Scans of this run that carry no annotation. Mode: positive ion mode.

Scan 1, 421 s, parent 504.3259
(195.002,5)
(309.220,6)
(337.202,8)
(341.301,8)
(345.232,5)
(461.264,100)
(462.268,16)
(501.304,7)
(501.815,7)
(502.270,6)
(504.320,74)

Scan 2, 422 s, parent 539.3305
(298.134,42)
(365.233,40)
(537.346,100)

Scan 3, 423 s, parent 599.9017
(104.105,7)
(133.084,10)
(145.118,7)
(203.165,7)
(299.133,6)
(313.153,100)
(314.158,15)
(319.195,6)
(395.455,6)
(428.740,6)
(449.744,6)
(598.304,11)

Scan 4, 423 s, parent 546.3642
(86.095,9)
(104.105,44)
(105.109,5)
(113.129,1)
(146.981,17)
(162.945,1)
(212.046,2)
(285.276,2)
(341.304,22)
(342.306,6)
(343.310,1)
(363.288,2)
(385.173,1)
(417.168,1)
(443.254,4)
(447.289,2)
(487.211,1)
(487.279,100)
(487.354,1)
(488.285,28)
(489.282,6)
(490.265,1)

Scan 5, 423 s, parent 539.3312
(86.095,37)
(104.105,100)
(137.091,36)
(225.107,42)
(243.161,50)
(297.164,39)
(337.199,39)
(341.306,52)
(506.364,68)
(524.363,40)

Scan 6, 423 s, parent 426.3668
(85.027,100)
(93.069,6)
(107.087,6)
(109.104,5)
(144.100,15)
(162.943,9)
(337.201,8)

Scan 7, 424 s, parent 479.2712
(104.104,100)
(184.072,66)

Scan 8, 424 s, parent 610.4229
(104.106,63)
(105.110,5)
(193.129,9)
(454.880,5)
(467.307,5)
(477.218,4)
(487.285,8)
(488.278,11)
(503.251,7)
(506.297,15)
(510.766,15)
(511.766,6)
(546.351,45)
(546.571,5)
(549.358,5)
(562.315,30)
(563.329,7)
(607.384,7)
(608.321,100)

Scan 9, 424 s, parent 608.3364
(86.096,8)
(104.105,100)
(264.934,5)
(459.215,18)
(477.227,11)
(487.284,24)
(488.282,21)
(489.287,10)
(503.247,13)
(506.297,32)
(524.291,5)
(546.345,14)
(547.359,14)
(562.323,21)
(563.318,11)
(606.399,5)

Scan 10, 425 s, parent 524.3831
(86.095,7)
(104.106,35)
(105.108,2)
(124.998,8)
(166.061,2)
(184.072,100)
(185.075,6)
(258.109,2)
(341.303,4)
(506.359,4)
(507.362,1)

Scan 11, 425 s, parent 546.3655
(86.095,9)
(104.106,54)
(105.108,5)
(146.980,20)
(162.946,2)
(184.073,3)
(240.097,1)
(341.305,18)
(342.308,4)
(343.317,1)
(443.255,3)
(487.279,100)
(488.281,25)
(489.286,5)
(506.362,3)
(507.369,2)

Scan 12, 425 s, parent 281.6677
(56.965,4)
(81.069,6)
(85.099,7)
(86.096,14)
(95.084,4)
(104.106,52)
(109.098,6)
(112.989,73)
(118.919,9)
(124.997,16)
(131.000,16)
(136.928,15)
(154.942,8)
(158.035,5)
(162.945,28)
(166.056,4)
(167.038,4)
(180.956,13)
(184.072,100)
(185.076,11)
(192.955,17)
(198.968,4)
(210.969,14)
(228.980,7)
(240.029,5)
(240.095,6)
(254.990,4)
(255.118,4)

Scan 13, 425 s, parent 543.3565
(86.095,5)
(104.106,68)
(105.109,3)
(146.979,2)
(341.304,5)
(343.654,1)
(487.214,1)
(487.280,100)
(488.281,13)
(504.796,1)
(506.285,1)
(506.361,5)
(507.364,1)
(513.807,4)
(514.314,1)
(514.812,1)

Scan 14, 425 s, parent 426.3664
(83.084,7)
(85.027,100)
(104.105,6)
(125.002,6)
(144.102,22)
(180.959,7)
(184.069,7)
(265.243,11)
(337.016,5)
(367.282,7)

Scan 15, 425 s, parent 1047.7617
(104.105,21)
(184.072,6)
(507.368,1)
(524.370,100)
(525.377,25)
(525.446,1)
(526.376,4)
(546.352,10)
(547.363,2)
(627.466,4)
(628.473,2)

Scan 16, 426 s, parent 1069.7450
(104.106,26)
(487.279,6)
(546.353,100)
(547.355,33)
(780.553,12)
(781.561,5)

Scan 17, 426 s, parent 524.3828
(86.095,7)
(104.106,31)
(105.109,2)
(124.998,7)
(166.061,1)
(184.072,100)
(185.075,6)
(186.078,1)
(258.109,2)
(341.303,4)
(506.360,4)
(507.361,1)

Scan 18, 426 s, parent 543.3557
(86.096,3)
(104.105,48)
(146.980,4)
(184.074,1)
(191.126,1)
(301.159,2)
(341.304,3)
(487.278,100)
(487.436,1)
(488.287,15)
(503.247,3)
(506.355,2)
(513.804,1)
(514.311,2)
(514.809,1)
(540.378,2)
(541.349,2)
(543.349,7)

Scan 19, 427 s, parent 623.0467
(184.070,5)
(331.950,11)
(333.949,5)
(351.963,6)
(353.958,5)
(393.970,17)
(395.959,7)
(413.977,11)
(415.974,18)
(455.986,20)
(475.994,15)
(477.989,32)
(540.006,100)
(541.008,11)
(558.017,38)
(559.018,4)
(621.396,5)

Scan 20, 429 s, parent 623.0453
(289.944,5)
(331.953,5)
(351.960,10)
(353.954,5)
(391.978,4)
(393.970,15)
(413.978,14)
(415.970,10)
(455.989,17)
(457.987,6)
(475.993,13)
(477.989,25)
(478.988,4)
(540.007,100)
(541.006,13)
(558.017,32)
(559.026,4)
(621.399,4)

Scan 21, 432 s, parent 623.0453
(289.943,6)
(331.952,12)
(351.960,5)
(353.953,5)
(393.971,10)
(413.977,13)
(415.973,13)
(455.993,15)
(457.979,5)
(475.991,14)
(477.990,31)
(478.986,5)
(540.007,100)
(541.007,10)
(558.017,27)

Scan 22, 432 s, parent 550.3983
(86.095,7)
(104.106,23)
(125.000,8)
(177.093,3)
(184.072,100)
(185.075,7)
(186.076,3)
(319.195,3)
(321.256,3)
(367.319,7)
(420.317,3)
(532.377,4)

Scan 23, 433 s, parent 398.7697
(71.070,4)
(83.086,2)
(86.095,22)
(124.998,12)
(162.946,4)
(163.013,14)
(166.063,2)
(181.026,3)
(184.070,9)
(216.979,2)
(224.102,2)
(271.138,3)
(277.156,3)
(283.261,2)
(295.191,4)
(313.205,8)
(314.206,3)
(319.193,64)
(320.197,15)
(321.191,3)
(323.184,2)
(331.212,7)
(337.204,100)
(338.209,17)
(339.211,6)
(341.193,4)
(355.218,8)
(356.220,2)

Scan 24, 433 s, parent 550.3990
(86.093,26)
(104.106,65)
(124.999,15)
(140.069,6)
(184.071,100)
(185.073,7)
(258.101,6)
(273.105,8)
(372.100,6)
(532.372,11)
(545.659,6)
(550.394,24)

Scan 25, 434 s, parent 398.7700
(81.068,3)
(86.095,15)
(95.085,3)
(109.100,3)
(124.999,10)
(162.946,3)
(163.015,15)
(164.022,2)
(169.051,2)
(181.024,6)
(184.074,4)
(194.936,2)
(224.106,4)
(283.255,4)
(295.193,5)
(313.200,10)
(319.192,86)
(320.195,13)
(321.200,4)
(323.187,2)
(331.211,9)
(334.945,2)
(335.188,2)
(337.155,2)
(337.204,100)
(338.207,23)
(355.219,4)
(356.224,3)

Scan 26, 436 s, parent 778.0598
(86.094,7)
(146.981,13)
(184.073,100)
(467.308,7)
(478.330,9)
(575.500,7)
(597.486,23)
(598.494,16)
(721.478,92)
(722.485,33)
(774.560,8)

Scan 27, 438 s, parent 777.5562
(86.096,11)
(184.071,76)
(185.074,10)
(597.482,24)
(598.486,12)
(638.417,7)
(721.483,100)
(722.479,27)
(774.642,7)

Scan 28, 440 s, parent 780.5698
(86.095,8)
(95.086,2)
(146.980,57)
(147.986,3)
(184.072,100)
(185.073,4)
(239.236,2)
(263.238,2)
(465.235,4)
(466.228,2)
(478.326,7)
(502.325,5)
(525.319,2)
(575.505,26)
(576.504,11)
(577.509,2)
(597.487,56)
(598.488,22)
(599.490,5)
(649.423,2)
(721.479,65)
(722.486,23)
(723.489,6)
(724.487,4)
(778.550,2)

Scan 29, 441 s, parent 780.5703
(67.053,2)
(86.094,13)
(89.056,1)
(95.086,2)
(104.106,2)
(146.980,61)
(147.982,2)
(164.992,3)
(183.921,2)
(184.072,100)
(185.075,8)
(441.234,2)
(466.233,2)
(478.330,2)
(500.307,2)
(502.325,8)
(503.338,2)
(524.303,2)
(575.505,26)
(576.512,9)
(577.508,3)
(597.487,46)
(598.488,20)
(599.492,8)
(649.926,1)
(721.479,51)
(722.483,23)
(723.483,4)

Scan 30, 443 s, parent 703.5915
(177.108,4)
(184.071,100)
(185.072,7)
(209.075,6)
(469.248,7)
(701.464,14)
(701.959,22)

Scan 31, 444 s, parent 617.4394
(97.100,8)
(125.093,13)
(171.099,39)
(184.073,5)
(189.110,21)
(221.152,11)
(239.164,22)
(257.172,53)
(258.179,6)
(325.235,5)
(343.247,100)
(344.250,11)
(391.976,5)
(393.963,13)
(409.258,8)
(413.958,6)
(427.267,26)
(428.273,8)
(455.991,18)
(476.003,6)
(477.982,15)
(513.341,63)
(514.345,25)
(515.354,5)
(540.007,51)
(558.015,14)
(599.409,12)
(600.412,7)

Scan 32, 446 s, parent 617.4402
(69.069,8)
(125.095,21)
(153.090,7)
(171.099,63)
(189.108,21)
(221.152,17)
(239.160,15)
(257.174,79)
(258.175,18)
(259.180,8)
(331.954,14)
(343.245,100)
(344.248,23)
(393.974,12)
(413.972,7)
(415.967,10)
(427.271,27)
(428.269,7)
(455.977,7)
(457.988,9)
(475.995,17)
(477.994,31)
(513.342,92)
(514.344,33)
(540.006,58)
(558.010,18)
(599.417,18)
(600.417,10)

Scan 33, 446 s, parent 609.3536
(200.953,27)
(606.396,100)
(606.900,49)
(607.396,35)

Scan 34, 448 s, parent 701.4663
(69.071,5)
(89.056,5)
(129.089,6)
(153.090,6)
(171.100,22)
(184.071,100)
(189.109,5)
(239.168,11)
(257.174,52)
(409.254,5)
(427.264,49)
(428.274,15)
(513.337,13)
(514.351,9)
(567.315,5)
(655.495,6)
(683.434,10)
(684.442,13)
(701.457,16)

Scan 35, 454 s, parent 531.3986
(184.070,100)
(319.190,43)
(337.205,54)

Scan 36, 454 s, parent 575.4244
(236.925,6)
(319.178,6)
(478.332,18)
(507.284,6)
(575.417,100)

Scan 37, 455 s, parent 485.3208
(81.069,27)
(83.085,18)
(97.100,44)
(107.083,17)
(109.098,15)
(125.093,95)
(171.099,100)
(189.113,19)
(211.131,26)
(221.148,14)
(229.140,35)
(239.163,18)
(251.118,14)
(257.169,38)
(399.227,19)

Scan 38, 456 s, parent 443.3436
(86.096,25)
(124.999,23)
(135.118,18)
(162.944,23)
(319.193,33)
(337.202,100)
(338.207,29)
(418.308,19)

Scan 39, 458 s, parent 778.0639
(86.094,10)
(146.977,7)
(184.072,82)
(185.077,8)
(259.125,4)
(362.166,5)
(478.330,4)
(491.270,4)
(597.484,28)
(598.489,11)
(721.475,100)
(722.421,4)
(722.483,29)
(774.550,8)
(774.652,13)
(774.998,5)
(775.534,6)
(776.525,5)

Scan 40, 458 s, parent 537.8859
(86.097,7)
(89.055,5)
(184.073,6)
(319.193,46)
(320.197,18)
(321.205,5)
(331.216,8)
(337.203,73)
(338.211,19)
(355.214,9)
(398.762,22)
(399.267,11)
(417.313,5)
(478.326,100)
(479.326,31)
(480.343,7)
(502.323,20)
(503.332,5)
(535.334,11)

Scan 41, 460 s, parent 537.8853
(71.067,6)
(184.075,5)
(195.104,7)
(267.163,6)
(319.193,43)
(320.196,16)
(323.189,7)
(331.221,6)
(337.205,73)
(338.205,9)
(355.223,10)
(369.217,7)
(398.762,15)
(399.260,10)
(412.800,8)
(426.313,14)
(426.816,12)
(427.323,9)
(478.328,100)
(479.332,34)
(480.335,7)
(502.318,9)
(503.350,6)
(535.252,6)
(536.325,9)

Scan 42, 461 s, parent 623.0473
(289.944,5)
(331.949,13)
(351.954,6)
(393.970,13)
(395.963,5)
(413.976,10)
(415.972,8)
(455.987,19)
(475.993,22)
(477.988,40)
(540.006,100)
(541.006,9)
(558.016,28)

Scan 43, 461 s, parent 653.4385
(89.059,50)
(184.072,100)
(264.270,48)
(478.332,69)
(618.427,39)
(650.743,50)

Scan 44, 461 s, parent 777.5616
(86.096,5)
(89.058,4)
(146.980,4)
(184.071,51)
(226.950,3)
(302.943,4)
(575.500,5)
(576.499,8)
(597.485,14)
(637.427,3)
(649.919,4)
(721.476,100)
(722.485,36)
(723.482,4)
(758.564,3)
(773.658,6)
(774.451,3)
(774.560,4)
(775.547,5)
(775.663,4)

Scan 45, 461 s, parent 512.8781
(295.189,7)
(319.193,40)
(320.195,20)
(331.213,8)
(337.203,84)
(338.206,16)
(339.221,6)
(355.214,14)
(398.761,13)
(399.261,6)
(407.760,9)
(475.386,6)
(478.329,100)
(479.332,37)
(480.340,11)
(503.324,6)

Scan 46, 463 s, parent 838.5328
(146.980,8)
(184.071,32)
(478.333,8)
(500.323,6)
(575.504,27)
(576.502,15)
(577.518,8)
(597.500,8)
(652.608,11)
(653.621,5)
(721.473,28)
(722.479,19)
(737.460,6)
(776.595,25)
(777.606,10)
(780.550,100)
(781.548,24)
(782.565,20)
(803.466,13)
(835.492,6)
(835.673,25)
(836.490,7)
(836.607,8)
(836.678,11)

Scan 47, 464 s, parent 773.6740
(146.980,6)
(164.008,5)
(184.072,100)
(185.074,10)
(478.337,11)
(502.325,8)
(505.343,4)
(575.501,6)
(576.510,7)
(597.482,5)
(598.490,6)
(721.479,11)
(722.477,7)
(758.588,6)

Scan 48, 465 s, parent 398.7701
(56.964,1)
(85.102,1)
(86.095,11)
(95.085,2)
(109.099,3)
(123.115,2)
(124.998,8)
(162.944,1)
(163.014,13)
(181.022,5)
(184.070,4)
(224.105,1)
(258.038,1)
(295.195,6)
(296.196,2)
(313.206,5)
(314.213,2)
(319.193,73)
(320.197,14)
(321.201,1)
(323.185,2)
(331.211,5)
(337.204,100)
(338.210,17)
(339.212,3)
(341.198,2)
(355.215,12)
(356.215,2)

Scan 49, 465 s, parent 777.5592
(86.098,12)
(146.982,15)
(172.111,5)
(184.070,76)
(185.076,10)
(385.277,7)
(421.239,5)
(478.335,6)
(575.492,4)
(597.485,35)
(598.490,8)
(599.503,4)
(666.651,4)
(721.480,100)
(722.487,59)
(723.474,8)
(723.512,5)
(773.648,4)
(774.560,23)
(775.567,10)
(777.551,20)

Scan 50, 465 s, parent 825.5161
(184.071,100)
(185.074,6)
(478.342,7)
(502.330,7)
(575.506,7)
(640.606,6)
(762.589,5)
(764.600,9)
(771.500,7)

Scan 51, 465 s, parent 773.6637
(86.095,5)
(89.060,4)
(146.980,8)
(164.010,5)
(184.072,100)
(185.074,15)
(188.103,4)
(263.237,4)
(478.327,6)
(502.331,12)
(575.500,9)
(597.486,7)
(758.569,7)
(771.508,5)

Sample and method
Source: Homo sapiens
Instrument: maXis
Study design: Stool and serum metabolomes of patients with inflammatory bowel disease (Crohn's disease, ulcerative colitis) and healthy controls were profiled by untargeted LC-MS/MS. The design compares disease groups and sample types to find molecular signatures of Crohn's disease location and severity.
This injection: clinical group: inflammatory bowel disease; material: blood serum
Title: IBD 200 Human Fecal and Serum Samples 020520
